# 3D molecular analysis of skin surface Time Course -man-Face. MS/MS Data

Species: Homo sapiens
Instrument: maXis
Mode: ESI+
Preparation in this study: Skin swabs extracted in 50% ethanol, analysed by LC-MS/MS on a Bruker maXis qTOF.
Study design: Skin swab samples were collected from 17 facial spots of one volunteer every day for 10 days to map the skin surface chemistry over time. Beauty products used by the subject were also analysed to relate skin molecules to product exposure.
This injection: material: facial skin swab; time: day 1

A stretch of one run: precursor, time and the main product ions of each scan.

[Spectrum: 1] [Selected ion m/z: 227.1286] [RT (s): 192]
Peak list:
227.1261 ... 62
225.1008 ... 77
211.1376 ... 58
209.1572 ... 72
206.9393 ... 73
189.1143 ... 82
167.1389 ... 77
155.0288 ... 67
154.9544 ... 62
151.1137 ... 73
149.1287 ... 93
119.0888 ... 100
111.0833 ... 88
109.0962 ... 87
END

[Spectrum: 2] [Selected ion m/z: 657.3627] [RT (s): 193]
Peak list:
657.3676 ... 100
655.3801 ... 21
654.2374 ... 22
628.0835 ... 23
620.8868 ... 22
595.8134 ... 22
549.5893 ... 19
525.3029 ... 25
525.2709 ... 23
522.2329 ... 21
490.0741 ... 22
394.1995 ... 19
285.1181 ... 20
257.2299 ... 22
END

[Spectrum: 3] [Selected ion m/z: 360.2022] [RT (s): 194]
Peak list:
358.2185 ... 45
349.1304 ... 44
335.0582 ... 47
329.1788 ... 45
310.0842 ... 57
293.0670 ... 46
283.0887 ... 48
250.0792 ... 51
230.0940 ... 46
228.1782 ... 44
206.0842 ... 52
199.1808 ... 100
197.0847 ... 48
166.0907 ... 50
END

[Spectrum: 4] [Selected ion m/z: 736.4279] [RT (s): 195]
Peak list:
736.4240 ... 100
734.3300 ... 50
733.8607 ... 41
732.8799 ... 40
722.4164 ... 39
575.8567 ... 36
565.3075 ... 38
499.2904 ... 41
449.2339 ... 40
447.2492 ... 41
300.1209 ... 50
211.1348 ... 43
207.0568 ... 53
173.0988 ... 36
END

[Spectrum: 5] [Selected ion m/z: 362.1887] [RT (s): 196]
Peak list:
362.1882 ... 100
360.1982 ... 19
359.6922 ... 16
351.7058 ... 17
340.7176 ... 23
265.0775 ... 16
261.1422 ... 18
247.7711 ... 20
210.1237 ... 17
189.0870 ... 17
174.0847 ... 18
144.0779 ... 25
133.0846 ... 19
121.0384 ... 17
END

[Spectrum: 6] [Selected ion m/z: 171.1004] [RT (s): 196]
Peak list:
171.1040 ... 35
150.0122 ... 37
145.0734 ... 35
131.9985 ... 49
126.0979 ... 35
125.0942 ... 100
END

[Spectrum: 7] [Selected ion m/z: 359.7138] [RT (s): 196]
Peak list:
357.2354 ... 43
357.2082 ... 27
303.6930 ... 27
291.6886 ... 34
286.9998 ... 31
286.1474 ... 32
250.1524 ... 100
250.0665 ... 31
243.1439 ... 27
242.9111 ... 34
216.1264 ... 50
200.1700 ... 32
199.1792 ... 52
153.0871 ... 32
END

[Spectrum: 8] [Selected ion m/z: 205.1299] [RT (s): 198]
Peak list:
205.1331 ... 100
203.1120 ... 8
178.1149 ... 32
171.0977 ... 22
157.1272 ... 7
155.0113 ... 13
146.0338 ... 19
143.9966 ... 16
131.1652 ... 16
115.0490 ... 21
113.9629 ... 19
95.0871 ... 22
END

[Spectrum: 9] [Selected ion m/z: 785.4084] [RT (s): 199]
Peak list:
785.4124 ... 100
782.4181 ... 22
777.3436 ... 23
769.3018 ... 27
738.0069 ... 27
733.5315 ... 33
688.0060 ... 23
620.9213 ... 24
353.2253 ... 24
347.1620 ... 22
331.4067 ... 23
157.1397 ... 27
137.0770 ... 24
135.0040 ... 25
END

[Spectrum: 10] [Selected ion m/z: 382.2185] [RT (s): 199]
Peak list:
380.2410 ... 100
373.7168 ... 61
371.7111 ... 84
298.1758 ... 72
295.1386 ... 75
285.1617 ... 64
271.1617 ... 57
267.1033 ... 76
243.1376 ... 57
211.1288 ... 61
208.1061 ... 61
177.1150 ... 60
149.0630 ... 70
114.9274 ... 58
END

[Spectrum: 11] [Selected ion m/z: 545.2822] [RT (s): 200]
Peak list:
545.2814 ... 100
543.2732 ... 27
542.7655 ... 43
542.2823 ... 27
541.7969 ... 37
517.0650 ... 30
489.9914 ... 30
489.4791 ... 27
418.8937 ... 28
378.2163 ... 28
201.1115 ... 30
173.1274 ... 27
170.0563 ... 27
159.1042 ... 28
END

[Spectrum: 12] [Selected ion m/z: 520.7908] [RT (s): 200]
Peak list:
517.9388 ... 53
516.9971 ... 56
514.0553 ... 59
512.7821 ... 51
512.2815 ... 100
509.9077 ... 53
499.6813 ... 54
490.7880 ... 50
453.2582 ... 50
437.2374 ... 62
434.2088 ... 50
270.0779 ... 65
242.1299 ... 54
171.0622 ... 52
END

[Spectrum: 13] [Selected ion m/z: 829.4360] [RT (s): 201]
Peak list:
829.4330 ... 100
827.6866 ... 20
825.9001 ... 24
825.7800 ... 21
824.7258 ... 22
546.1231 ... 23
492.1247 ... 20
469.6622 ... 22
454.7510 ... 19
415.1383 ... 19
411.7875 ... 19
373.0825 ... 24
349.1635 ... 25
135.0525 ... 21
END

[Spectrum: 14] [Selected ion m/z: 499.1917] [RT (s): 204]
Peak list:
499.1883 ... 100
497.2265 ... 22
492.7519 ... 30
492.5355 ... 29
483.6536 ... 24
478.2239 ... 20
395.2647 ... 21
361.6992 ... 24
307.1572 ... 20
291.1653 ... 24
207.0509 ... 20
153.0575 ... 24
123.0457 ... 21
99.0359 ... 21
END

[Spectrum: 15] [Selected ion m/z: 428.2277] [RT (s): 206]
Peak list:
428.2293 ... 100
426.7183 ... 22
425.2190 ... 27
387.2416 ... 19
374.1862 ... 21
371.2299 ... 22
370.2734 ... 21
354.6743 ... 20
269.1922 ... 20
259.1774 ... 23
246.1945 ... 20
197.1096 ... 27
162.0981 ... 25
144.0706 ... 22
END

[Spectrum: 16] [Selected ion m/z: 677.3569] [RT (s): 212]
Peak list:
677.3611 ... 100
675.8022 ... 19
675.3889 ... 30
675.0315 ... 18
674.8677 ... 21
673.8427 ... 20
666.3671 ... 38
644.3422 ... 19
640.5637 ... 18
637.5098 ... 19
585.6590 ... 19
375.0526 ... 20
199.1657 ... 21
169.0532 ... 19
END

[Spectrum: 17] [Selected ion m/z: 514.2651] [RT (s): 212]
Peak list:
514.2649 ... 100
509.6601 ... 26
459.7468 ... 24
457.6667 ... 26
438.7239 ... 22
414.2868 ... 21
396.2817 ... 20
384.9847 ... 20
362.1910 ... 19
341.1286 ... 23
325.1534 ... 28
181.0512 ... 20
155.0756 ... 20
129.1012 ... 22
END

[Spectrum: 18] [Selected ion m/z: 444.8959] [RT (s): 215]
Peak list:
444.8999 ... 100
442.8917 ... 49
437.2520 ... 28
425.2193 ... 29
406.2452 ... 31
387.2458 ... 39
371.1780 ... 37
342.2070 ... 29
323.1223 ... 26
301.1284 ... 31
278.9847 ... 26
265.0645 ... 29
243.0197 ... 26
195.0974 ... 26
END

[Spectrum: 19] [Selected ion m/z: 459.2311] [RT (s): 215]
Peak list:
459.2356 ... 100
457.5612 ... 30
457.2247 ... 15
408.5027 ... 14
402.1119 ... 18
375.1941 ... 15
351.0816 ... 16
309.1628 ... 15
305.1511 ... 14
279.0944 ... 13
274.1392 ... 16
234.9954 ... 19
211.2590 ... 14
191.1094 ... 15
END

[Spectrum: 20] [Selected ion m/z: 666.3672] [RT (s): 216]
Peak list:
666.3711 ... 72
663.8896 ... 68
663.1404 ... 78
662.8170 ... 64
639.9905 ... 83
622.3455 ... 67
560.3069 ... 66
522.8287 ... 70
481.7646 ... 78
393.2138 ... 100
351.1747 ... 64
296.1926 ... 64
202.0157 ... 84
134.9994 ... 71
END

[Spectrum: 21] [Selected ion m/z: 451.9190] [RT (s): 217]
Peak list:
450.2422 ... 55
449.2462 ... 100
449.2113 ... 45
437.2334 ... 49
433.1976 ... 60
431.2239 ... 57
404.4259 ... 65
371.2163 ... 51
340.2144 ... 54
328.1935 ... 44
323.1007 ... 49
252.9165 ... 62
242.1517 ... 56
205.0539 ... 51
END

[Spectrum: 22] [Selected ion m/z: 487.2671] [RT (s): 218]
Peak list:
484.8975 ... 100
483.8943 ... 76
482.2496 ... 79
471.2553 ... 63
471.2164 ... 94
466.9017 ... 82
459.2348 ... 77
447.0595 ... 63
415.1344 ... 77
409.7868 ... 76
393.1861 ... 66
357.8562 ... 63
309.1627 ... 73
129.1037 ... 100
END

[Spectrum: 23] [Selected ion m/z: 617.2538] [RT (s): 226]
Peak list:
617.2570 ... 100
615.3099 ... 5
614.8403 ... 5
612.3464 ... 6
544.8773 ... 5
533.2834 ... 5
521.9006 ... 6
488.5945 ... 5
307.1582 ... 7
243.1499 ... 6
142.0870 ... 6
128.0925 ... 6
110.0703 ... 5
108.9186 ... 5
END

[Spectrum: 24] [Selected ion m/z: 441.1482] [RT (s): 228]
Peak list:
439.2307 ... 100
375.1997 ... 68
357.2128 ... 68
340.1741 ... 77
298.2618 ... 61
284.2115 ... 73
241.2050 ... 62
232.1272 ... 79
209.9679 ... 97
209.1094 ... 65
149.1335 ... 56
137.1283 ... 59
133.0869 ... 62
120.0812 ... 64
END

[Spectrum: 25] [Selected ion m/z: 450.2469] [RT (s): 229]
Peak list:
448.2414 ... 38
436.2062 ... 37
435.0887 ... 28
419.2077 ... 25
313.3271 ... 35
309.1418 ... 25
296.1551 ... 23
294.2026 ... 26
293.2122 ... 100
277.1030 ... 28
227.1328 ... 23
225.0351 ... 27
221.1527 ... 25
151.1087 ... 45
END

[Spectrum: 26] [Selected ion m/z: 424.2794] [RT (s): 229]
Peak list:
422.2276 ... 85
391.1880 ... 77
385.1025 ... 100
371.8993 ... 88
338.9272 ... 73
332.9484 ... 96
275.1320 ... 81
251.9679 ... 77
240.0596 ... 73
222.0594 ... 92
148.1048 ... 98
130.0666 ... 71
121.0581 ... 77
105.0670 ... 73
END

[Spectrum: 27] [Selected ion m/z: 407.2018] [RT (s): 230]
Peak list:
407.2041 ... 100
396.2312 ... 21
387.2774 ... 21
371.2157 ... 23
369.1948 ... 20
347.1809 ... 19
337.9389 ... 26
270.9883 ... 22
258.1855 ... 20
251.1186 ... 19
223.0958 ... 22
198.1199 ... 28
187.0837 ... 20
120.0813 ... 21
END

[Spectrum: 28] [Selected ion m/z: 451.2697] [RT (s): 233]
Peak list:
451.2651 ... 100
448.2934 ... 43
440.2683 ... 77
417.2133 ... 44
409.2552 ... 51
356.8217 ... 44
329.1353 ... 44
317.2000 ... 49
275.1848 ... 43
251.1030 ... 47
245.1933 ... 44
215.0509 ... 48
173.1223 ... 81
107.0428 ... 42
END

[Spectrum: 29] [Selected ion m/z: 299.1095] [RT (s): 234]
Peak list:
299.1096 ... 100
297.1718 ... 12
281.1463 ... 7
257.2494 ... 16
249.0792 ... 7
238.1699 ... 7
237.0961 ... 8
223.0807 ... 8
206.0327 ... 8
194.9724 ... 8
192.9627 ... 8
178.1681 ... 9
95.0056 ... 7
79.9258 ... 11
END

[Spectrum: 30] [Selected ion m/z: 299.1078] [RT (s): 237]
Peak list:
299.1094 ... 100
297.1818 ... 27
297.1457 ... 25
289.1179 ... 39
257.2439 ... 25
243.1625 ... 25
214.0482 ... 30
211.0653 ... 25
184.1767 ... 25
173.9220 ... 30
160.0548 ... 25
153.0650 ... 33
120.9618 ... 28
106.9894 ... 29
END

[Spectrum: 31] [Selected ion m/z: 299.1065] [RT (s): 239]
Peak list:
297.1458 ... 53
271.0799 ... 80
261.1390 ... 49
257.2619 ... 73
257.2395 ... 100
254.1744 ... 80
251.2229 ... 84
233.1046 ... 78
213.7658 ... 67
207.1426 ... 75
201.1907 ... 12
156.8704 ... 22
143.0501 ... 45
139.9723 ... 67
END

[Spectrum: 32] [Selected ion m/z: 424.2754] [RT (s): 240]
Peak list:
421.3459 ... 75
421.2111 ... 73
387.2157 ... 63
361.1320 ... 69
358.0109 ... 63
325.6927 ... 68
295.2020 ... 95
294.1754 ... 63
266.9897 ... 86
169.9605 ... 66
157.0999 ... 100
123.0834 ... 73
111.0729 ... 76
110.0704 ... 78
END

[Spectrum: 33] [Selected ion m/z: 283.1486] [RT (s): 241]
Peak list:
283.1508 ... 100
281.1335 ... 43
277.0966 ... 47
276.1201 ... 37
274.1328 ... 43
264.1679 ... 50
262.0082 ... 39
243.2371 ... 44
230.0276 ... 52
219.2041 ... 46
155.1081 ... 38
137.0981 ... 53
135.0758 ... 42
85.0315 ... 42
END

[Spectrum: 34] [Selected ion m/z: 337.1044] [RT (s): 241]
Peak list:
337.1024 ... 48
335.2331 ... 44
335.1860 ... 100
335.1129 ... 51
315.0594 ... 39
246.8354 ... 42
233.0709 ... 34
225.1143 ... 53
210.9989 ... 37
192.9435 ... 38
180.0834 ... 42
155.0437 ... 42
151.1088 ... 33
101.0626 ... 38
END

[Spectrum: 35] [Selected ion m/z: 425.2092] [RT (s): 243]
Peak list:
422.2448 ... 90
418.4500 ... 100
409.2955 ... 73
354.1985 ... 76
342.6596 ... 90
342.2512 ... 70
249.1828 ... 88
223.0896 ... 70
195.0974 ... 71
167.0693 ... 76
162.0677 ... 90
129.1059 ... 95
123.0413 ... 73
96.9299 ... 93
END

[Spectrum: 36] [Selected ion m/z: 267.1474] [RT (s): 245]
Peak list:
267.1463 ... 84
265.1714 ... 69
265.1397 ... 100
265.1099 ... 61
256.3178 ... 71
249.0761 ... 61
243.0973 ... 71
221.0551 ... 71
213.1232 ... 78
211.2012 ... 24
195.1336 ... 88
136.1187 ... 82
135.0943 ... 18
109.1036 ... 73
END

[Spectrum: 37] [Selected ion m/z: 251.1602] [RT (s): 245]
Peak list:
251.1607 ... 100
249.1420 ... 18
249.1067 ... 7
235.1693 ... 7
234.1480 ... 7
233.1197 ... 9
232.2151 ... 7
204.9371 ... 8
181.0648 ... 7
175.1182 ... 9
161.0659 ... 11
157.1073 ... 10
148.9512 ... 8
145.0949 ... 10
END

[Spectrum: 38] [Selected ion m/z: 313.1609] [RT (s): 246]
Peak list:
313.1600 ... 100
309.1592 ... 19
267.9594 ... 17
251.1537 ... 14
243.2059 ... 12
233.1957 ... 16
206.9510 ... 15
193.1286 ... 20
187.8028 ... 16
156.2005 ... 19
155.1030 ... 20
149.0703 ... 23
140.9606 ... 15
90.9659 ... 17
END

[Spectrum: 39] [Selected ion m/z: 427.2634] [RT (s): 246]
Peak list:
427.2633 ... 100
425.2658 ... 43
393.1941 ... 45
380.2397 ... 38
366.7434 ... 38
355.0606 ... 39
353.1730 ... 32
327.1127 ... 35
312.1725 ... 36
266.0862 ... 44
249.1765 ... 55
198.1505 ... 42
167.9786 ... 43
109.0620 ... 33
END

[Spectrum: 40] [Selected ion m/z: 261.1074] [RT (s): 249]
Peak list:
259.2099 ... 45
249.9125 ... 100
247.1421 ... 62
237.8140 ... 72
235.1971 ... 53
217.1460 ... 52
215.0716 ... 66
205.1311 ... 70
203.0442 ... 45
202.1292 ... 62
177.9425 ... 61
166.0806 ... 59
149.0583 ... 73
118.1611 ... 61
END

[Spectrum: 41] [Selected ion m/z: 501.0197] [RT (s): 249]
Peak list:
501.0176 ... 86
499.3974 ... 100
499.3351 ... 77
421.3870 ... 98
350.2508 ... 77
346.9622 ... 75
313.1618 ... 72
273.2208 ... 74
271.0834 ... 88
251.1569 ... 100
199.1409 ... 75
176.0969 ... 79
137.0585 ... 90
107.0821 ... 79
END

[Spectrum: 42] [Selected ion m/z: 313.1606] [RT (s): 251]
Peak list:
313.1628 ... 100
306.1152 ... 11
272.2673 ... 9
272.1229 ... 10
260.0690 ... 12
216.9365 ... 9
213.2009 ... 11
212.2015 ... 39
207.9479 ... 14
200.9471 ... 13
155.1402 ... 10
125.0942 ... 9
117.0839 ... 11
107.0552 ... 11
END

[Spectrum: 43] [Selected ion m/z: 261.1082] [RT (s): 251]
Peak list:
261.1100 ... 100
215.1298 ... 12
198.0021 ... 11
145.1069 ... 10
122.0719 ... 16
115.0512 ... 15
END

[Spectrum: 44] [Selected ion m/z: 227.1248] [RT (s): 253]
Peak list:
227.1259 ... 100
224.2028 ... 15
206.9427 ... 22
199.0902 ... 15
191.1781 ... 26
190.0378 ... 18
189.0870 ... 28
180.1688 ... 16
150.0927 ... 16
149.1335 ... 15
143.0382 ... 15
125.0986 ... 29
125.0318 ... 21
109.0828 ... 14
END

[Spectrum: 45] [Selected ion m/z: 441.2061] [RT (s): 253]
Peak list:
441.2099 ... 100
439.2959 ... 12
439.2125 ... 12
385.1181 ... 9
363.1922 ... 11
267.1196 ... 9
261.1100 ... 9
253.7148 ... 10
243.1221 ... 11
227.1448 ... 10
200.0743 ... 10
186.0885 ... 11
151.0108 ... 9
109.9221 ... 9
END

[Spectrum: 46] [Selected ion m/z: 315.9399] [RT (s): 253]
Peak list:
314.2217 ... 100
239.0953 ... 46
217.9736 ... 43
213.1667 ... 46
212.2031 ... 46
209.9333 ... 40
207.0939 ... 41
201.9422 ... 45
191.9274 ... 45
190.9448 ... 57
190.9168 ... 42
159.9794 ... 41
157.0998 ... 49
137.1376 ... 42
END

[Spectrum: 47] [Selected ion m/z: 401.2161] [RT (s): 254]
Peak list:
365.2163 ... 60
363.2567 ... 61
357.1339 ... 81
339.8989 ... 63
335.1929 ... 87
305.9029 ... 100
303.0829 ... 79
285.1618 ... 61
283.1455 ... 77
270.1108 ... 61
190.0406 ... 89
145.0614 ... 63
115.0576 ... 69
109.1057 ... 60
END

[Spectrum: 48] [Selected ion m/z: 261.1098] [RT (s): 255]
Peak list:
261.1095 ... 100
259.1974 ... 11
245.1589 ... 11
245.0530 ... 7
229.1318 ... 8
221.0372 ... 7
200.9253 ... 7
197.1163 ... 7
180.9978 ... 9
156.9476 ... 7
151.1551 ... 7
151.1135 ... 16
148.0441 ... 9
144.9846 ... 7
END

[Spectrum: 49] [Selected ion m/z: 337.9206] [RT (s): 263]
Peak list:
337.9214 ... 59
335.2256 ... 57
335.1903 ... 95
314.1201 ... 81
297.1971 ... 81
293.1349 ... 97
280.0961 ... 90
279.1476 ... 90
251.0840 ... 74
235.8657 ... 60
206.1298 ... 60
192.1508 ... 69
157.0499 ... 100
133.0616 ... 60
END

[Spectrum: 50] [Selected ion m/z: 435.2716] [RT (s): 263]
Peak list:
435.2742 ... 100
433.2280 ... 23
432.2499 ... 36
429.8075 ... 25
423.7225 ... 21
406.1328 ... 21
324.9099 ... 31
311.2227 ... 28
300.1896 ... 24
294.2025 ... 22
265.1584 ... 32
252.0626 ... 21
227.0518 ... 34
195.8181 ... 22
END

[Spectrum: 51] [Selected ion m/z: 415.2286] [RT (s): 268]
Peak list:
415.2329 ... 100
413.2672 ... 35
413.1975 ... 36
395.2015 ... 39
375.0300 ... 35
313.8980 ... 34
309.1207 ... 41
302.0131 ... 30
261.1132 ... 36
247.9403 ... 44
227.1230 ... 57
171.1248 ... 41
147.0361 ... 34
125.0960 ... 41
END

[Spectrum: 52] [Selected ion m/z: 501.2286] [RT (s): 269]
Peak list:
501.2326 ... 100
499.2265 ... 21
499.1833 ... 14
498.3077 ... 21
484.8011 ... 14
480.2587 ... 17
473.1540 ... 19
468.3349 ... 12
371.1703 ... 13
303.8282 ... 19
289.0670 ... 16
283.1254 ... 15
261.1100 ... 16
128.0565 ... 18
END

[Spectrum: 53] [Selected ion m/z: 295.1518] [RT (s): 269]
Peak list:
295.1532 ... 100
291.1144 ... 40
285.1147 ... 34
275.2508 ... 33
257.2586 ... 41
254.9749 ... 36
252.1448 ... 41
239.1260 ... 40
235.1388 ... 51
213.0418 ... 51
193.0872 ... 36
160.9321 ... 38
129.0675 ... 34
127.1123 ... 41
END

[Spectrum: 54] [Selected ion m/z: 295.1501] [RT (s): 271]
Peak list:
295.1501 ... 100
293.1339 ... 27
293.0498 ... 18
285.1584 ... 18
276.1398 ... 23
263.1368 ... 15
253.1572 ... 16
252.1701 ... 19
239.1278 ... 15
182.1028 ... 17
155.1080 ... 16
135.0526 ... 19
107.0902 ... 18
92.0569 ... 21
END

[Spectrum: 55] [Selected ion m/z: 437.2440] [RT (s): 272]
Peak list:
437.2472 ... 31
435.2851 ... 71
435.2294 ... 100
406.2010 ... 49
399.2236 ... 32
349.1265 ... 30
331.2075 ... 33
330.0531 ... 29
325.2221 ... 40
322.1927 ... 55
233.1167 ... 31
229.1409 ... 37
176.0729 ... 44
149.0922 ... 39
END

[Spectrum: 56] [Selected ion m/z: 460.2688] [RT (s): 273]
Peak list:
443.2668 ... 34
391.2036 ... 44
369.1982 ... 33
321.2469 ... 100
321.1682 ... 37
320.2273 ... 41
277.2521 ... 44
263.0044 ... 38
240.1551 ... 33
235.0930 ... 36
219.1064 ... 41
151.0891 ... 36
121.1019 ... 34
119.0844 ... 41
END

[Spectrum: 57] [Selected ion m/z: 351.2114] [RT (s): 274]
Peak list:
351.2130 ... 100
349.1953 ... 19
331.1278 ... 15
328.8429 ... 12
328.1864 ... 13
315.1970 ... 14
313.1333 ... 12
312.9185 ... 14
267.1066 ... 15
246.2134 ... 14
219.2095 ... 13
203.1404 ... 17
181.1211 ... 14
123.0789 ... 16
END

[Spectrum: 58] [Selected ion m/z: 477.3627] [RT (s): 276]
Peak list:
475.2028 ... 37
457.2415 ... 34
442.6643 ... 35
441.2626 ... 32
437.2332 ... 44
401.2222 ... 32
361.1618 ... 34
347.2212 ... 33
333.0644 ... 38
250.1806 ... 100
223.0182 ... 33
195.7957 ... 36
171.8179 ... 37
107.0860 ... 50
END

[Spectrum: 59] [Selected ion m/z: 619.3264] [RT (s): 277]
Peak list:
619.3302 ... 100
525.3073 ... 18
513.1624 ... 18
506.1845 ... 19
485.7042 ... 17
483.5836 ... 18
475.2689 ... 18
457.2740 ... 45
389.2064 ... 16
365.1003 ... 16
315.1686 ... 22
294.1718 ... 18
292.9101 ... 26
252.1953 ... 18
END

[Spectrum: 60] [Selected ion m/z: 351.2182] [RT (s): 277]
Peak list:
351.2155 ... 100
349.1849 ... 10
348.0488 ... 8
327.1595 ... 14
316.2012 ... 7
315.1757 ... 11
293.7657 ... 12
286.9188 ... 8
277.2123 ... 15
265.1681 ... 14
215.9742 ... 11
205.2420 ... 14
191.1891 ... 15
163.1082 ... 18
END

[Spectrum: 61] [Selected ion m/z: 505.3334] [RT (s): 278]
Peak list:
505.3273 ... 100
503.7337 ... 55
503.2961 ... 45
501.8549 ... 58
449.7948 ... 44
447.2068 ... 45
398.6909 ... 45
361.1960 ... 54
294.0216 ... 41
281.1730 ... 47
250.1772 ... 49
232.1059 ... 52
207.1683 ... 57
196.1357 ... 57
END

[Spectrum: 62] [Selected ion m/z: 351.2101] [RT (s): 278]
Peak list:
351.2147 ... 100
349.1939 ... 26
349.1626 ... 9
324.9278 ... 10
317.1362 ... 13
307.1712 ... 8
304.1926 ... 8
296.1310 ... 9
293.1077 ... 15
285.1752 ... 12
284.8526 ... 12
273.1613 ... 9
216.9288 ... 11
195.1252 ... 12
END

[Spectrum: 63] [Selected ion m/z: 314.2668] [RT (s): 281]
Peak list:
306.1468 ... 18
296.2610 ... 44
279.2512 ... 82
278.2500 ... 100
276.2273 ... 17
248.2338 ... 30
188.1523 ... 17
186.1103 ... 20
157.0849 ... 15
155.1031 ... 17
147.1062 ... 17
121.1020 ... 15
112.0714 ... 14
104.0089 ... 17
END

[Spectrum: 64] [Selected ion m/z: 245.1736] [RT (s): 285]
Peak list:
228.1645 ... 55
227.1608 ... 77
209.1545 ... 81
191.1485 ... 56
181.1619 ... 43
175.1024 ... 59
173.1345 ... 100
164.1827 ... 52
163.1431 ... 61
151.8043 ... 52
139.0789 ... 48
135.0509 ... 46
109.1057 ... 57
107.0866 ... 60
END

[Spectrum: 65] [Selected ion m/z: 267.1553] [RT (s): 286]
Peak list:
267.1555 ... 100
251.1945 ... 27
248.1629 ... 31
247.1575 ... 33
234.2029 ... 17
225.1098 ... 5
225.0680 ... 34
209.1239 ... 34
203.1461 ... 29
137.1307 ... 8
123.0701 ... 26
END

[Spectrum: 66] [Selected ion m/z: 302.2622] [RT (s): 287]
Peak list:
300.2519 ... 25
285.2602 ... 32
284.2753 ... 37
284.2533 ... 28
269.9539 ... 29
267.2581 ... 80
267.2010 ... 23
266.2495 ... 100
236.2481 ... 23
205.1994 ... 28
198.0750 ... 25
179.2031 ... 27
140.1395 ... 24
107.0717 ... 33
END

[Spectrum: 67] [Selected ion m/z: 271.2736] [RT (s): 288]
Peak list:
271.2739 ... 80
262.0984 ... 10
260.2169 ... 10
254.2574 ... 11
254.0543 ... 10
249.0982 ... 13
241.2334 ... 21
240.2338 ... 100
231.9454 ... 9
229.2194 ... 9
217.1782 ... 10
177.8681 ... 10
166.8920 ... 11
137.1316 ... 9
END

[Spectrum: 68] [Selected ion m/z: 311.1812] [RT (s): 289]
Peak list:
311.1832 ... 100
309.1961 ... 39
309.1536 ... 16
309.1289 ... 19
293.2054 ... 26
269.1076 ... 15
264.2325 ... 12
243.2122 ... 12
240.2416 ... 17
213.2279 ... 14
165.0203 ... 13
135.9794 ... 15
123.1181 ... 15
106.9523 ... 18
END

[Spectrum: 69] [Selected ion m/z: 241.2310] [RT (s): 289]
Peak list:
233.2080 ... 12
225.0799 ... 59
205.1253 ... 82
201.1823 ... 100
200.1279 ... 51
198.1338 ... 96
193.8846 ... 65
183.0010 ... 96
174.0322 ... 100
160.0044 ... 76
145.1214 ... 90
112.0272 ... 94
END

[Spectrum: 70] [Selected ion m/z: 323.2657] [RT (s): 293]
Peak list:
323.2693 ... 100
321.2934 ... 20
321.2435 ... 20
321.2022 ... 22
303.1802 ... 23
295.7410 ... 21
263.2073 ... 21
262.2108 ... 84
214.8703 ... 21
199.1494 ... 21
195.1974 ... 20
158.0218 ... 22
135.0524 ... 22
109.0663 ... 19
END

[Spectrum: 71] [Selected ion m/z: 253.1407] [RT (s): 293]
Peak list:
253.1430 ... 100
251.1506 ... 14
251.1255 ... 30
239.0094 ... 32
237.2281 ... 24
234.1208 ... 26
233.0744 ... 33
219.2068 ... 30
207.1829 ... 26
186.1457 ... 32
153.1291 ... 28
141.0907 ... 37
138.1254 ... 28
122.0698 ... 28
END

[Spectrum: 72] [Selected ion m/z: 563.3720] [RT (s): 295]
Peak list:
563.3754 ... 100
561.3203 ... 16
560.8337 ... 14
553.3099 ... 13
523.3982 ... 10
507.2737 ... 10
453.9030 ... 13
422.1961 ... 10
275.1420 ... 11
261.0970 ... 12
245.1467 ... 11
219.0594 ... 10
213.1698 ... 11
153.0945 ... 10
END

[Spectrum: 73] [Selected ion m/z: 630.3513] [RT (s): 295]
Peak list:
630.3465 ... 100
628.2685 ... 32
627.3608 ... 39
627.3160 ... 39
626.9920 ... 39
619.3705 ... 31
527.2573 ... 30
508.3276 ... 28
454.1660 ... 30
323.1976 ... 30
305.2108 ... 35
239.0893 ... 29
225.0441 ... 38
211.0654 ... 30
END

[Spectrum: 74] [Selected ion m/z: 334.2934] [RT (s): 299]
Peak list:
334.2941 ... 100
316.2809 ... 62
309.1028 ... 15
298.2727 ... 12
294.2382 ... 22
262.2494 ... 12
225.2139 ... 13
219.2033 ... 12
216.1056 ... 14
208.0858 ... 14
134.1726 ... 17
123.0898 ... 11
120.0658 ... 12
115.0553 ... 11
END

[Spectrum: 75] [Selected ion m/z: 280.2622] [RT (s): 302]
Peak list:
280.2626 ... 100
277.3384 ... 16
265.1813 ... 23
263.2371 ... 25
261.2002 ... 33
241.1587 ... 44
240.0474 ... 31
223.1344 ... 16
198.2179 ... 38
141.0198 ... 32
133.1007 ... 27
131.8683 ... 37
105.0671 ... 34
END

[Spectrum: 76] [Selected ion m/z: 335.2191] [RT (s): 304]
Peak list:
335.2160 ... 100
333.2865 ... 27
333.2337 ... 35
333.2008 ... 52
333.1716 ... 44
298.1693 ... 32
293.1830 ... 29
257.0961 ... 35
227.0671 ... 27
191.0930 ... 29
185.0963 ... 28
180.8000 ... 36
162.1668 ... 32
133.0985 ... 27
END

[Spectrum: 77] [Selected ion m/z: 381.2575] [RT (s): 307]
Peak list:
381.2577 ... 100
379.2520 ... 44
341.1474 ... 30
328.1466 ... 25
317.1539 ... 23
311.1921 ... 28
277.1228 ... 26
269.1629 ... 25
267.1260 ... 25
257.2458 ... 26
241.0751 ... 24
240.2353 ... 30
219.1741 ... 26
188.1384 ... 23
END

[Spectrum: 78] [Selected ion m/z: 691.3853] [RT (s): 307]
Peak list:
691.3863 ... 100
684.7261 ... 6
681.8855 ... 7
680.7686 ... 6
664.5862 ... 7
646.2893 ... 7
580.0043 ... 5
483.3077 ... 6
414.2183 ... 5
391.1641 ... 6
313.1895 ... 6
284.8995 ... 5
270.1629 ... 7
171.1403 ... 5
END

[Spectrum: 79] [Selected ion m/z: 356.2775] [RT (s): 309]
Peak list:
354.2353 ... 93
342.1959 ... 51
341.2210 ... 16
328.6696 ... 71
313.2072 ... 78
309.8980 ... 100
287.1515 ... 62
271.1617 ... 89
267.1195 ... 96
265.1390 ... 69
237.2236 ... 98
194.9140 ... 91
140.0146 ... 24
98.0343 ... 11
END

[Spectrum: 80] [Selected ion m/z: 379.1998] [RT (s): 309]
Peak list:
379.1993 ... 100
377.2105 ... 37
376.7162 ... 34
316.2649 ... 30
313.1297 ... 35
306.6830 ... 38
291.2808 ... 32
287.2459 ... 37
267.1878 ... 45
266.8951 ... 43
239.2276 ... 32
229.0746 ... 30
171.1430 ... 35
152.1134 ... 37
END

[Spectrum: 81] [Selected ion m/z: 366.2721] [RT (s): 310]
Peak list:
366.2722 ... 100
349.2601 ... 10
348.2603 ... 17
320.2917 ... 13
320.2667 ... 11
305.1586 ... 10
299.2079 ... 11
287.8773 ... 11
285.1788 ... 8
267.1328 ... 10
170.0747 ... 9
147.0845 ... 13
136.1629 ... 11
110.0722 ... 24
END

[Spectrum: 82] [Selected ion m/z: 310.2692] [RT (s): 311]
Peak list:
308.2677 ... 53
308.1230 ... 100
294.2744 ... 29
291.0297 ... 19
285.8413 ... 58
277.2258 ... 16
275.1916 ... 17
268.1845 ... 59
236.1319 ... 25
204.0948 ... 39
203.1746 ... 46
186.9176 ... 54
144.1520 ... 54
134.0945 ... 48
END

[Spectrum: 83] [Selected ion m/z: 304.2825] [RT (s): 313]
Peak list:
304.2831 ... 100
287.2812 ... 5
287.2017 ... 4
286.2698 ... 11
268.2646 ... 7
257.2690 ... 4
256.2610 ... 5
250.2177 ... 4
226.2550 ... 4
223.1077 ... 5
219.0888 ... 4
137.1051 ... 5
123.0194 ... 5
116.9311 ... 4
END

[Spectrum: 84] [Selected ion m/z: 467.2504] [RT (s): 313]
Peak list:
467.2536 ... 100
465.2917 ... 12
465.2456 ... 14
465.1878 ... 12
459.2359 ... 15
357.1867 ... 12
357.0513 ... 10
314.1239 ... 10
296.2614 ... 14
245.1342 ... 12
215.1007 ... 12
171.1353 ... 10
151.1186 ... 15
134.0992 ... 16
END

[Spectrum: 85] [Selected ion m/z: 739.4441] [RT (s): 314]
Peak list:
739.4482 ... 100
736.0786 ... 13
696.3558 ... 13
601.0574 ... 16
598.5033 ... 14
595.4495 ... 21
536.7183 ... 12
457.0803 ... 15
427.2576 ... 13
414.2715 ... 15
367.1402 ... 12
303.2494 ... 14
261.1359 ... 15
195.1059 ... 14
END

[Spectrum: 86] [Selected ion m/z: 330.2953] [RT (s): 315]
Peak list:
328.2695 ... 33
318.7406 ... 26
314.2580 ... 28
312.2888 ... 49
298.1348 ... 26
295.2762 ... 40
294.2798 ... 100
294.0014 ... 29
228.2411 ... 31
220.1152 ... 32
165.1354 ... 28
138.1417 ... 26
136.9909 ... 34
123.0194 ... 26
END

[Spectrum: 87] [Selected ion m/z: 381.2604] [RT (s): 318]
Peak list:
381.2596 ... 100
379.2493 ... 18
379.2324 ... 20
370.8141 ... 14
363.3366 ... 14
341.1331 ... 19
335.1894 ... 14
327.2642 ... 14
321.2398 ... 15
297.1082 ... 19
263.1079 ... 21
259.1233 ... 25
165.1687 ... 20
135.1290 ... 23
END

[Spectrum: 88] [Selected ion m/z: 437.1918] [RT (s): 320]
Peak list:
437.1895 ... 100
435.2529 ... 13
434.3214 ... 14
434.2260 ... 11
419.3263 ... 15
407.2049 ... 14
363.2229 ... 10
324.2147 ... 12
311.3120 ... 11
289.1316 ... 11
209.1167 ... 21
149.0777 ... 11
121.0911 ... 12
98.0718 ... 12
END

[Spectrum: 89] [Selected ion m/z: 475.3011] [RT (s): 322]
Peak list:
452.2677 ... 22
450.9776 ... 17
434.7194 ... 17
412.8790 ... 13
404.2020 ... 13
393.3228 ... 15
361.2227 ... 14
341.1219 ... 14
270.9652 ... 13
263.1627 ... 20
250.1485 ... 33
249.1446 ... 100
211.1665 ... 13
84.8994 ... 15
END

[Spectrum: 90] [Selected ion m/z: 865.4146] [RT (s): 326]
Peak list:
862.9419 ... 8
723.4064 ... 8
600.2635 ... 26
599.2640 ... 100
536.5107 ... 7
407.2489 ... 9
369.0953 ... 7
312.1275 ... 13
311.1265 ... 67
306.7181 ... 8
305.0821 ... 8
142.9378 ... 17
137.0654 ... 8
102.0735 ... 7
END

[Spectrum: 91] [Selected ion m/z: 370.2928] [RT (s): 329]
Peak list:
370.2911 ... 100
312.1247 ... 27
311.2169 ... 16
311.1271 ... 59
307.1523 ... 21
268.2623 ... 65
252.1513 ... 17
245.1529 ... 18
235.1389 ... 18
214.1880 ... 16
160.9903 ... 24
142.9335 ... 17
120.0224 ... 23
117.9361 ... 17
END
